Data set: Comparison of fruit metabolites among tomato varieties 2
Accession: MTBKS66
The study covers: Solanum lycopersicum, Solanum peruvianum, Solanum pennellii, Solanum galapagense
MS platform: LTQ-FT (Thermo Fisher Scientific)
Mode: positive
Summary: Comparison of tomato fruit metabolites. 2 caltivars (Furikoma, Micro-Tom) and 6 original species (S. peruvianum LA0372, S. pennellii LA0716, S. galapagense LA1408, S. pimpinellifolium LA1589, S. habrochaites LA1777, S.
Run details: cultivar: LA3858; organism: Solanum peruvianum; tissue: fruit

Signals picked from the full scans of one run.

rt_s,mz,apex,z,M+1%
1523,249.206,2.9e4,-,-
1525,563.253,4.5e4,-,-
1525,207.159,1.3e4,-,-
1527,541.281,2.3e4,-,-
1527,810.879,1.2e4,-,-
1528,142.098,5.8e4,-,-
1528,391.284,8.8e3,-,-
1530,378.045,6.4e3,-,-
1532,627.269,6.3e4,1,38
1532,922.410,5.0e4,1,44
1532,691.166,2.7e4,-,-
1534,236.184,5.1e4,-,-
1534,689.169,3.1e4,-,-
1534,239.212,1.3e4,-,-
1535,375.954,3.3e3,-,-
1537,142.097,6.1e4,-,-
1537,324.207,9.4e3,-,-
1537,380.036,8.5e3,-,-
1539,457.155,2.8e4,-,-
1539,618.304,1.7e4,-,-
1539,487.165,1.7e4,-,-
1539,198.185,1.4e4,-,-
1541,284.127,4.2e4,-,-
1543,236.114,8.2e3,-,-
1545,381.035,2.1e4,-,-
1545,195.088,1.0e4,-,-
1545,612.208,7.9e3,-,-
1547,892.400,1.6e4,-,-
1547,284.130,1.0e4,-,-
1547,324.207,8.5e3,-,-
1549,551.852,7.0e3,-,-
1553,294.264,1.2e4,-,-
1555,142.097,6.2e4,-,-
1555,236.184,4.8e4,-,-
1555,143.118,1.2e4,-,-
1557,380.042,5.9e3,-,-
1559,1103.698,1.7e4,-,-
1559,378.134,5.2e3,-,-
1561,142.097,6.4e4,-,-
1561,541.281,2.1e4,-,-
